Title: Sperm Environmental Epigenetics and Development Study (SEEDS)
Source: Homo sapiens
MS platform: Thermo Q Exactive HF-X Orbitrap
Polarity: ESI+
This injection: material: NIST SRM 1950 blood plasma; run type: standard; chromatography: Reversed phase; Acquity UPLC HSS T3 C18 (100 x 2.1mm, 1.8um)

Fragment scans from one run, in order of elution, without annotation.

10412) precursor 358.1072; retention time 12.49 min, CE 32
strong (>30%): 275.1758 311.8937 329.8973

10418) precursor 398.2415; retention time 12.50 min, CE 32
strong (>30%): 398.2416

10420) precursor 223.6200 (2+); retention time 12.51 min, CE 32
strong (>30%): 207.0320 207.6071 216.6124 226.0436 227.0232
medium (5-30%): 84.9595 149.9615 173.0479 209.0141 228.0234

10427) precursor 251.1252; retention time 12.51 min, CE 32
strong (>30%): 98.9843
medium (5-30%): 161.0123 173.0127 174.9920 188.9714 206.9801 236.9899 251.1219
weak (<5%): 191.0227 218.9805

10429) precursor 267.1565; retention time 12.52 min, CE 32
strong (>30%): 80.9481 84.9594 106.9635 206.9253 249.1858

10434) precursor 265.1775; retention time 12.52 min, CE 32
strong (>30%): 84.9594 146.9739 202.9849 208.8828 219.8999 220.9952 227.9509 232.9939 237.9091 251.0058

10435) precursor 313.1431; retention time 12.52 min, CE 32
strong (>30%): 91.0544 299.0607
medium (5-30%): 149.0231 265.0225 281.0518 283.0308 296.9526 297.0488
weak (<5%): 202.8741 278.9435

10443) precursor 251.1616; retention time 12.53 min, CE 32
strong (>30%): 98.9842 251.1653
medium (5-30%): 161.0111 173.0126 174.9924 188.9705 206.9803 218.9798 236.9938
weak (<5%): 143.0015

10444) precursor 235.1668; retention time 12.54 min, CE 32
strong (>30%): 84.9594 106.9630 140.8948 163.0269 179.1072 188.9669 189.0431 206.9268 207.0537 220.9058

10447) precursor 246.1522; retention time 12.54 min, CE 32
strong (>30%): 183.9123 217.9543
medium (5-30%): 168.9246 185.9278 199.9436 201.9226 203.9396 213.9592 231.9692 246.1547

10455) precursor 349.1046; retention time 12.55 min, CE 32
strong (>30%): 139.0155 272.9815 349.1020
medium (5-30%): 196.9751 215.0237
weak (<5%): 209.8920

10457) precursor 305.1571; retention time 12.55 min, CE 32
strong (>30%): 202.8736 218.8685 220.8839 305.1591
medium (5-30%): 67.9348 201.8652 203.8810 219.8752 234.8979 290.9578

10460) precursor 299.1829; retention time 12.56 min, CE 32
strong (>30%): 299.1846
medium (5-30%): 285.0280
weak (<5%): 84.9601 239.0621 254.8550 255.8598 272.8560 281.0543 283.0427 285.8624

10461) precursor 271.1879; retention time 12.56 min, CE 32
strong (>30%): 271.1881
weak (<5%): 84.9596 211.9368 218.8875 224.9636 225.0794 243.0900 257.0356 257.1062 261.0980

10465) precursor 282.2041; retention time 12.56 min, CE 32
strong (>30%): 250.1784 282.2069
medium (5-30%): 253.8818
weak (<5%): 84.9595 162.9432 179.8779 195.8782 213.8870 250.2385

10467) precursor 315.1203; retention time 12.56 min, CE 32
strong (>30%): 315.1175
medium (5-30%): 301.0555
weak (<5%): 80.9476 84.9598 283.1165 285.0215 300.9466

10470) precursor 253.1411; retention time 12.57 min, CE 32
strong (>30%): 98.9844 253.1382
medium (5-30%): 84.9599 144.9964 163.0053 175.0028 221.1527 225.0812 238.9463 243.0912

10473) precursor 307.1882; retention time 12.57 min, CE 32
strong (>30%): 307.1909
medium (5-30%): 84.9603 220.8814 222.8836 261.1194 279.1278
weak (<5%): 216.9551 219.8706 278.8510 302.8021

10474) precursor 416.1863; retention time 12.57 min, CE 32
strong (>30%): 244.0394 245.0477 262.0486 366.1493 384.1667 402.1720
medium (5-30%): 55.9348 72.9374 215.0371 227.0373

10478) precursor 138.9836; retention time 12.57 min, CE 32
strong (>30%): 65.2742 67.3521 88.1280

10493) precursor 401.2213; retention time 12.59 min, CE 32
strong (>30%): 369.1950
medium (5-30%): 241.0766 387.2049
weak (<5%): 221.0863 223.0680 239.0985 255.0903 259.0875 333.1747 351.1873

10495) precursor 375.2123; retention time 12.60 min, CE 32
strong (>30%): 375.2131
medium (5-30%): 265.1029 355.2014
weak (<5%): 66.9573 100.9572 229.0829 247.0933

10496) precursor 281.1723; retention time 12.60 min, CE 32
strong (>30%): 84.9602 165.0900 180.8889 183.1080 208.8832 226.8915 253.0725 263.1662
medium (5-30%): 235.0646 238.8891

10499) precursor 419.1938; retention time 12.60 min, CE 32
strong (>30%): 387.1681
medium (5-30%): 50.4846 136.8136 374.8498

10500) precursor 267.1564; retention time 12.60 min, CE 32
strong (>30%): 249.1854 267.1537
medium (5-30%): 80.9484 93.0706 95.0862 104.9485 106.9644 222.8868 235.1277 239.0619

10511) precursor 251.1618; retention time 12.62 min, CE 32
strong (>30%): 98.9843
medium (5-30%): 84.9598 161.0109 173.0131 174.9920 188.9702 206.9789 218.9790 219.0179 236.9901

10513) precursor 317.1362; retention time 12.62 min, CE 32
strong (>30%): 299.1620
weak (<5%): 84.9598 201.0431 285.1344 302.9456

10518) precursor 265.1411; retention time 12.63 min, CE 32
strong (>30%): 84.9602 146.9746 202.9858 220.9487 220.9962 227.9498 232.9969 237.9077 251.0096
medium (5-30%): 234.9627

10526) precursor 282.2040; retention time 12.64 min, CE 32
strong (>30%): 250.1783
medium (5-30%): 253.8817
weak (<5%): 61.0488 84.9599 226.8979 250.2380

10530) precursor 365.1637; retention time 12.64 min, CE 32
strong (>30%): 295.0856 321.1364 351.1483
medium (5-30%): 221.0116 239.0242 275.0970 303.1262 313.0957 336.9329 365.1686

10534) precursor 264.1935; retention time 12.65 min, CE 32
strong (>30%): 264.1943
medium (5-30%): 84.9597
weak (<5%): 140.9278 146.9751 176.8991 208.8864 220.9949 241.8561

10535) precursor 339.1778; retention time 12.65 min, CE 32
strong (>30%): 62.9818 202.8755 220.8809 311.0466
medium (5-30%): 218.8667 219.8692 266.1288 304.9358 310.9297 322.9465

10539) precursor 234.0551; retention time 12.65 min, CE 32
strong (>30%): 55.9350 84.9604 90.9483 145.0491 174.0511 202.0499 220.0348
medium (5-30%): 72.9372 158.9738 173.0496

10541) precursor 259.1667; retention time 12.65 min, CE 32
strong (>30%): 84.9597 168.9246 185.9281 203.9386 212.9469 213.9600 230.9573 231.0900 245.0468 259.1650

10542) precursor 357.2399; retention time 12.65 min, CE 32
strong (>30%): 357.2367
medium (5-30%): 85.0286 202.8734
weak (<5%): 80.9478 86.0318 218.8683 290.9605 296.9516 308.9715 346.9157

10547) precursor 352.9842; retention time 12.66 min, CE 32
strong (>30%): 353.2298
weak (<5%): 353.0197 353.4315

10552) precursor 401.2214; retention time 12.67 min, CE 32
strong (>30%): 369.1948 387.2057
medium (5-30%): 239.0953 257.1053
weak (<5%): 221.0838 241.0730 259.0851 333.1742 351.1863 401.2229

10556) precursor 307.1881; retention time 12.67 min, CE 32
strong (>30%): 307.1891
weak (<5%): 80.9472 84.9600 202.8716 203.1053 206.8891 220.8808 222.8830

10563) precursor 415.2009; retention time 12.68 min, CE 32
strong (>30%): 142.9387
medium (5-30%): 76.0393 340.2709 369.1956
weak (<5%): 147.1170 158.0816 201.1633 215.1801 322.2597 339.2718

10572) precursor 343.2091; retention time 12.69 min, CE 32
strong (>30%): 343.2095
weak (<5%): 84.9598 311.1118 329.1267

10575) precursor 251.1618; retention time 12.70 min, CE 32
strong (>30%): 98.9842 251.1658
medium (5-30%): 161.0118 173.0112 174.9924 188.9698 206.9805 219.0182 222.9424 236.9909

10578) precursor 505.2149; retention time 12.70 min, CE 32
strong (>30%): 136.9218 154.9321 172.9427 186.9582 427.1471 445.1535
medium (5-30%): 204.9704 329.1833 347.1897 409.1328

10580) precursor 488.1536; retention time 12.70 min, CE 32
strong (>30%): 254.2021 255.2101 376.1642 394.1775 424.1038 426.2656 438.1136 442.1248 452.2493 470.2604

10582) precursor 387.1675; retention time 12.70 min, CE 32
strong (>30%): 387.1626
medium (5-30%): 69.0517 170.9922 174.9911 181.0810 239.0592 277.2159 297.2417 351.1912 369.1949

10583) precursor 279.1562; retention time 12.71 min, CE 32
strong (>30%): 84.9597 149.0240 279.1599
medium (5-30%): 80.9477 205.0017 217.0028 232.9272 233.0716 235.0130 265.0262

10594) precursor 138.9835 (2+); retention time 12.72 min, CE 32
strong (>30%): 81.4526 223.3620 238.9670

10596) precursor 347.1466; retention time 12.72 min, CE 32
strong (>30%): 347.1429
medium (5-30%): 233.0655 303.1523
weak (<5%): 206.9256 315.1576

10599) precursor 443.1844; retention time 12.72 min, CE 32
strong (>30%): 142.9385
weak (<5%): 80.9484 277.0000 362.1654

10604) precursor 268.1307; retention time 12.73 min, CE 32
strong (>30%): 55.0548 84.9600 86.0594 222.8990 236.0482 240.9126 253.9234 268.1274

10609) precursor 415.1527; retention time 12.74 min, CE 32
strong (>30%): 142.9388
medium (5-30%): 52.0169 158.1986 369.1981

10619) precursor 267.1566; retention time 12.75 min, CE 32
strong (>30%): 80.9480 84.9597 95.0855 106.9637 186.8976 220.9547 235.1690 249.1078

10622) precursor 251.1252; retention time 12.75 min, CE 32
strong (>30%): 98.9843 173.0109
medium (5-30%): 80.9478 161.0113 174.9933 188.9704 206.9806 219.0167 219.0566 236.9903

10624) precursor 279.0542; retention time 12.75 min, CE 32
strong (>30%): 84.9599 149.0234
medium (5-30%): 186.9913 205.0014 217.0019 232.9257 235.0117 247.0133 250.8506 265.0246

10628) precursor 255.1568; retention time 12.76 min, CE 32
strong (>30%): 84.9598 255.1588
medium (5-30%): 139.0740 164.9888 195.0000 208.9793 213.0104 222.9944 240.9411 241.0068

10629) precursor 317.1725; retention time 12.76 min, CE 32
strong (>30%): 317.1724

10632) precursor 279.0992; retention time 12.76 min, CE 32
strong (>30%): 149.0236 279.0977
medium (5-30%): 84.9594 208.8855 217.0018 232.9264 233.0700 235.0098 247.0117 265.0223

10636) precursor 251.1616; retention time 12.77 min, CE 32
strong (>30%): 98.9843 173.0105 251.1647
medium (5-30%): 84.9601 143.0003 161.0115 188.9695 206.9802 218.9794 236.9914

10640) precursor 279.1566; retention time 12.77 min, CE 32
strong (>30%): 149.0234 279.1587
medium (5-30%): 80.9478 84.9604 208.8841 216.9993 232.9247 233.0684 235.0119 265.9401

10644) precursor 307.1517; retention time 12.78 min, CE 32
strong (>30%): 70.9238 80.9478 84.9605 200.8622 202.8736 204.8740 218.8714 220.8769 278.8506 292.9217

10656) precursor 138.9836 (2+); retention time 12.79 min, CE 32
strong (>30%): 72.7795 89.7152 110.5518 111.7615 131.8723 248.3368

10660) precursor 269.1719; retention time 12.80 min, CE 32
strong (>30%): 195.1020 237.1483
medium (5-30%): 84.9595 173.0491 175.0451 210.9384 222.8988 228.9470 240.9111 255.9693

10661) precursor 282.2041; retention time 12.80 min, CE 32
strong (>30%): 250.1781
medium (5-30%): 84.9601 253.8810
weak (<5%): 197.8887 203.1829 250.2368

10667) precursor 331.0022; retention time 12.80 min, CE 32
strong (>30%): 98.9845
medium (5-30%): 67.0798 80.9477 84.9590 174.9924 176.9908 275.0859 277.2155 295.2231 296.9520

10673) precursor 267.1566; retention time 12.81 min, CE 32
strong (>30%): 267.1538
medium (5-30%): 84.9597 155.0317
weak (<5%): 74.9314 81.0706 106.9637 219.8944 220.9494 235.1303

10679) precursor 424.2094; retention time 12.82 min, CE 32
strong (>30%): 124.9022 308.1271 376.3078
medium (5-30%): 154.9425

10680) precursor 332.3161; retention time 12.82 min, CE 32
strong (>30%): 332.3140
medium (5-30%): 88.0756 98.9848 102.0909 218.8682 270.2800 276.0928
weak (<5%): 84.9590 273.0324

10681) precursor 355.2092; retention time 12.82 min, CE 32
strong (>30%): 84.9608 109.0810 182.8716 285.0114 309.2578 323.1792 341.2365

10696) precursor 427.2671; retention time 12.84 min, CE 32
strong (>30%): 427.2674
weak (<5%): 62.9143 77.9484 104.9706

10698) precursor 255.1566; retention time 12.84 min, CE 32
strong (>30%): 84.9598 208.9792 213.0093 222.9941 241.0039 255.1602
medium (5-30%): 139.0726 195.0002 226.9890 240.9379

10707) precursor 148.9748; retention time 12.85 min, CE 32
strong (>30%): 84.9599
medium (5-30%): 61.7690 121.0287 129.6532

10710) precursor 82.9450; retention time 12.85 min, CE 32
strong (>30%): 55.0546
medium (5-30%): 56.0498

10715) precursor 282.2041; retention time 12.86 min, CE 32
strong (>30%): 250.1774
medium (5-30%): 253.8824
weak (<5%): 84.9592 100.9476 134.0952 151.1367 260.7602

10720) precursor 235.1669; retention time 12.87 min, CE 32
strong (>30%): 84.9600 100.9918 106.9636 163.0280 179.1062 189.0450 203.0582 206.9275 207.0553 207.1030

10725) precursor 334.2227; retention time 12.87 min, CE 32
strong (>30%): 80.9480 305.8515 334.2236

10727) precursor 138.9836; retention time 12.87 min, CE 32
strong (>30%): 52.6731 128.5460

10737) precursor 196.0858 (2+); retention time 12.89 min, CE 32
strong (>30%): 105.9349 117.9349 131.9498 149.9612
medium (5-30%): 71.9293 72.9374 89.9399 119.9505 163.9770 167.9719

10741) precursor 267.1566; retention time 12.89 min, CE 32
strong (>30%): 267.1533
weak (<5%): 57.0701 80.9473 84.9589 106.9628 206.9246 220.9512 222.8841 222.9937 235.1655

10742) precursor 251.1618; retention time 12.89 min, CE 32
strong (>30%): 98.9842 161.0106 173.0108 251.1646
medium (5-30%): 80.9479 84.9598 188.9702 206.9803 218.9801 236.9934

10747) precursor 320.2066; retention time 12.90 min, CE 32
strong (>30%): 203.8750 219.8679 220.8781 221.8833 264.0952 305.9421
medium (5-30%): 84.9597 202.8683 204.8746 206.8921

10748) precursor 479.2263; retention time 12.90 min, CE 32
strong (>30%): 217.0339 303.1964 479.2325
medium (5-30%): 80.9484 82.1115 237.0093 358.0410 384.2878

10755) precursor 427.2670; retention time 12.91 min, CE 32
strong (>30%): 427.2670
weak (<5%): 80.9479 129.1677 238.7686

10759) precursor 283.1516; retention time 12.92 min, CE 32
strong (>30%): 283.1486
medium (5-30%): 84.9597 237.8746 251.1813 255.8860 268.9858 269.8899
weak (<5%): 72.9364 80.9481 132.9618

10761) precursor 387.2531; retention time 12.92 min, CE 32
strong (>30%): 351.2310 369.2432 387.2582
medium (5-30%): 123.0809 125.0968 199.1481 227.1425 245.1539 261.1871 333.2204

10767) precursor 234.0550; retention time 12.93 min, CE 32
strong (>30%): 145.0496 174.0526 202.0483 220.0308
medium (5-30%): 55.9345 72.9370 84.9597 90.9476 156.0410 173.0475

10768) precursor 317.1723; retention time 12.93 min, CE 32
strong (>30%): 317.1755
medium (5-30%): 80.9476 84.9599 106.0863 173.0464 201.0431 215.1413 216.8725 218.8895 302.9482

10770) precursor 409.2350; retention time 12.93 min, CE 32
strong (>30%): 409.2388
medium (5-30%): 80.9473
weak (<5%): 77.1084 135.8865 262.3265 313.3759

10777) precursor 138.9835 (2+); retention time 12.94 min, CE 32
strong (>30%): 61.6898 70.9966 86.2534 94.9215 119.0222 240.4851

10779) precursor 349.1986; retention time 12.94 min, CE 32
strong (>30%): 349.1970
weak (<5%): 139.0150 272.9810 274.7398 335.8441

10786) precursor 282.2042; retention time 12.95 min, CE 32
strong (>30%): 250.1779
medium (5-30%): 84.9598 253.8811
weak (<5%): 72.9362 134.0976 225.8838

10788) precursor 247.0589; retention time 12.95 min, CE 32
strong (>30%): 171.0060 184.9116 189.0158 201.0138 203.0320 219.0268 232.9287 233.0440
medium (5-30%): 84.9596 215.0307

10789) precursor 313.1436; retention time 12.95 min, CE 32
strong (>30%): 91.0546 299.0619
medium (5-30%): 84.9378 84.9597 149.0232 220.8827 281.0473 283.0328 296.9522 297.0448

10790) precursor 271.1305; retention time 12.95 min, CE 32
strong (>30%): 84.9600 211.9372 218.8891 224.8990 224.9606 229.0791 229.9505 242.9630 256.9756
medium (5-30%): 166.9475

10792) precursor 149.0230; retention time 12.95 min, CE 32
strong (>30%): 84.9596 149.0237
medium (5-30%): 65.7423 76.4057 121.0273

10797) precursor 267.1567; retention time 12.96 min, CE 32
strong (>30%): 84.9597 106.9637 206.9247 235.1661 238.9645
medium (5-30%): 131.0842 137.0578 178.8944 224.0310

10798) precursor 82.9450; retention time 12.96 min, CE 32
strong (>30%): 55.0546 56.0498

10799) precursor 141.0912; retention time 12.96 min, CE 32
strong (>30%): 113.0189 127.0347
medium (5-30%): 76.9282 80.9453 82.9468 95.0084 96.9627 116.9663 126.9372 130.9829

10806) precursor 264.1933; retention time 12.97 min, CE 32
strong (>30%): 264.1962
medium (5-30%): 84.9604 146.9759 220.9988 232.1692 251.0063
weak (<5%): 72.9375 112.0589 227.9498 249.9664

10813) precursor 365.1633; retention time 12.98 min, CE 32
strong (>30%): 202.8750 218.8677 336.9316
medium (5-30%): 80.9479 131.9972 220.8819 303.1624 318.9197 337.9348 351.1530

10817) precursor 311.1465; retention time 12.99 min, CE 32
strong (>30%): 311.1488
medium (5-30%): 80.9480 84.9601 118.9161 146.9757 206.8692 218.8686 284.8781 293.0832 296.9132

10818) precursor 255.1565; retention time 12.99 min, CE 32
strong (>30%): 84.9598 163.0283 199.1332 208.9792 213.0099 222.9950 241.0056
medium (5-30%): 145.0181 181.1231 226.9890

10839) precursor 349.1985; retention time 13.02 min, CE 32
strong (>30%): 139.0164 272.9807
medium (5-30%): 90.0396 216.8749 298.8116 320.9415

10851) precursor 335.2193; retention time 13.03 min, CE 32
strong (>30%): 335.2181
weak (<5%): 216.8735 303.1374 317.2109

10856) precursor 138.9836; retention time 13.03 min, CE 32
strong (>30%): 83.2043 85.5257 86.5761

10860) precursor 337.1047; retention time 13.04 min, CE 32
strong (>30%): 202.8726 218.8679 220.8842 322.9207
medium (5-30%): 190.8743 208.8838 258.8632 290.9611 308.9017 308.9731

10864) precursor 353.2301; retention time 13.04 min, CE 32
strong (>30%): 353.2304
weak (<5%): 58.0491 143.1420 217.8572 230.2373 274.9782 276.9739

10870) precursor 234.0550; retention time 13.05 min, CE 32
strong (>30%): 145.0494 174.0510 202.0487
medium (5-30%): 55.9348 72.9376 84.9604 90.9478 158.9752 165.9949 220.0286

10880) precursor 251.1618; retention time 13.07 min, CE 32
strong (>30%): 98.9842 149.0245 161.0121 173.0105 206.9812
medium (5-30%): 84.9599 99.0808 188.9689 219.0162 236.9913

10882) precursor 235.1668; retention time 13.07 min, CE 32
strong (>30%): 57.0704 84.9599 140.8958 158.9069 163.0295 179.1077 189.0453 206.9282 207.0543 221.0291

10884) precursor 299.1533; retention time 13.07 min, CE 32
strong (>30%): 267.1277 285.1379
medium (5-30%): 211.1002 255.1259
weak (<5%): 84.9597 237.1165 253.1108 255.8603 257.1029 285.8592

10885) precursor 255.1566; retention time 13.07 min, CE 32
strong (>30%): 84.9597 208.9778 213.0102 222.9941 241.0050
medium (5-30%): 164.9893 194.9989 196.9220 226.9830 240.9378

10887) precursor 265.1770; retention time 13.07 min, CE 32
strong (>30%): 57.0705 84.9600 146.9742 202.9861 220.9946 227.9539 232.9977 237.9086 251.0115
medium (5-30%): 236.9536

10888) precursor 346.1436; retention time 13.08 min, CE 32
strong (>30%): 282.0941 314.1182 332.1286
medium (5-30%): 55.9346 72.9372 90.9477 118.9418 128.9633 286.1435 297.9549

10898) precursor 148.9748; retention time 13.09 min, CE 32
strong (>30%): 84.9598
medium (5-30%): 72.0774

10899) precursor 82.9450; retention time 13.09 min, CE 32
strong (>30%): 55.0546 56.0498

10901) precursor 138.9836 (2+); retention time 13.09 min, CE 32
strong (>30%): 60.4207 66.1878 68.0193 77.1565 85.8858 155.2703

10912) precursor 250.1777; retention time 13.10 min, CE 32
strong (>30%): 250.1797
medium (5-30%): 98.9837 149.0219 203.8958 221.9072 232.0790
weak (<5%): 80.9476 161.0107 173.0119 206.9804

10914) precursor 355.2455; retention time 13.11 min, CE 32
strong (>30%): 355.2505
medium (5-30%): 139.0741 239.1631 285.0640 309.1048
weak (<5%): 80.9479 159.1195 326.8636 327.1113 337.1278

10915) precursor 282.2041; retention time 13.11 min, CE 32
strong (>30%): 250.1780
medium (5-30%): 84.9598 251.1633 253.8795 265.1796
weak (<5%): 78.9124 80.9476 197.8900 224.9816
